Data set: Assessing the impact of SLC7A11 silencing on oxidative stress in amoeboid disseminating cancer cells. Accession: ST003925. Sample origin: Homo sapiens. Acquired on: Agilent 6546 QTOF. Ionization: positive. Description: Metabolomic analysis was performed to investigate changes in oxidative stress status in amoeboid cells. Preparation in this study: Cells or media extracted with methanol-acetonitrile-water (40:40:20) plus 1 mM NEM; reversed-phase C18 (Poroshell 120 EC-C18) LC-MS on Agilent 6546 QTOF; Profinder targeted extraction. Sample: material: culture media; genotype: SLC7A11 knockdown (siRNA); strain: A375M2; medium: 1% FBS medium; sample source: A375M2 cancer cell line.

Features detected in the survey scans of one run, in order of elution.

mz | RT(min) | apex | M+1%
404.128 | 4.64 | 9.9e3 | -
104.057 | 4.64 | 8.4e3 | -
445.006 | 4.64 | 6.6e3 | -
103.060 | 4.64 | 6.5e3 | -
165.062 | 4.66 | 2.6e4 | -
157.096 | 4.66 | 2.5e4 | -
266.032 | 4.66 | 7.3e3 | -
101.038 | 4.66 | 7.1e3 | -
135.067 | 4.67 | 1.6e4 | -
147.051 | 4.67 | 1.5e4 | -
107.055 | 4.67 | 7.7e3 | -
105.051 | 4.67 | 7.2e3 | -
583.177 | 4.67 | 7.2e3 | -
566.194 | 4.69 | 8.8e3 | -
220.027 | 4.71 | 4.2e4 | 14
206.011 | 4.71 | 1.1e4 | -
385.134 | 4.71 | 6.8e3 | -
395.990 | 4.71 | 6.7e3 | -
423.081 | 4.72 | 1.7e4 | 22
240.033 | 4.72 | 1.1e4 | -
269.043 | 4.72 | 7.0e3 | -
515.092 | 4.72 | 7.0e3 | -
559.055 | 4.72 | 6.4e3 | -
334.019 | 4.74 | 2.9e4 | 15
385.123 | 4.74 | 1.1e4 | -
468.012 | 4.74 | 6.9e3 | -
148.991 | 4.76 | 2.8e4 | -
356.001 | 4.76 | 1.2e4 | -
370.955 | 4.76 | 9.3e3 | -
376.972 | 4.76 | 9.0e3 | -
264.959 | 4.76 | 6.9e3 | -
429.098 | 4.76 | 6.4e3 | 40
100.990 | 4.77 | 3.5e4 | -
110.975 | 4.77 | 2.4e4 | -
218.938 | 4.77 | 2.3e4 | -
242.977 | 4.77 | 1.9e4 | -
310.058 | 4.77 | 1.7e4 | -
135.002 | 4.77 | 1.6e4 | -
332.040 | 4.77 | 1.4e4 | -
122.059 | 4.79 | 1.8e4 | -
240.998 | 4.79 | 1.0e4 | -
219.016 | 4.81 | 2.1e4 | -
330.200 | 4.81 | 1.1e4 | -
113.008 | 4.81 | 1.0e4 | -
281.123 | 4.81 | 9.9e3 | -
288.201 | 4.81 | 9.2e3 | -
290.959 | 4.81 | 9.1e3 | -
173.011 | 4.81 | 8.8e3 | -
147.111 | 4.81 | 6.7e3 | -
235.117 | 4.81 | 6.5e3 | -
204.122 | 4.82 | 3.6e4 | -
181.096 | 4.82 | 3.0e4 | -
316.122 | 4.82 | 2.8e4 | 17
130.085 | 4.82 | 2.8e4 | -
199.070 | 4.82 | 9.5e3 | -
254.148 | 4.82 | 9.5e3 | -
491.179 | 4.82 | 6.8e3 | -
150.967 | 4.82 | 6.7e3 | -
102.090 | 4.82 | 6.4e3 | -
472.080 | 4.84 | 9.2e3 | 29
520.091 | 4.84 | 9.0e3 | -
561.154 | 4.84 | 8.5e3 | -
424.097 | 4.84 | 7.2e3 | -
152.946 | 4.86 | 1.1e4 | -
133.014 | 4.86 | 8.7e3 | -
455.098 | 4.86 | 7.1e3 | 41
170.973 | 4.86 | 6.8e3 | -
493.057 | 4.87 | 1.1e4 | -
195.075 | 4.87 | 6.6e3 | -
471.076 | 4.89 | 2.6e4 | -
147.029 | 4.89 | 1.0e4 | -
251.054 | 4.89 | 7.1e3 | -
149.047 | 4.91 | 1.9e4 | -
311.985 | 4.91 | 1.5e4 | 13
159.042 | 4.91 | 9.6e3 | -
193.972 | 4.91 | 7.3e3 | -
133.031 | 4.92 | 3.7e4 | 7
296.020 | 4.92 | 3.6e4 | 14
541.051 | 4.92 | 2.8e4 | 21
290.003 | 4.92 | 2.7e4 | 11
104.052 | 4.92 | 2.6e4 | 8
318.001 | 4.92 | 1.7e4 | -
563.032 | 4.92 | 1.6e4 | 23
102.054 | 4.92 | 1.6e4 | -
403.995 | 4.92 | 1.3e4 | -
547.067 | 4.92 | 1.1e4 | 26
188.004 | 4.92 | 1.0e4 | -
525.079 | 4.92 | 1.0e4 | 31
451.977 | 4.92 | 9.6e3 | -
525.087 | 4.92 | 8.4e3 | 28
148.022 | 4.92 | 7.8e3 | -
585.012 | 4.92 | 7.7e3 | 30
569.047 | 4.92 | 7.1e3 | 25
128.016 | 4.94 | 1.3e4 | -
205.048 | 4.94 | 1.1e4 | -
585.016 | 4.94 | 8.3e3 | 28
578.999 | 4.94 | 7.8e3 | -
569.050 | 4.94 | 7.8e3 | 23
301.996 | 4.94 | 6.6e3 | -
388.018 | 4.94 | 6.3e3 | 38
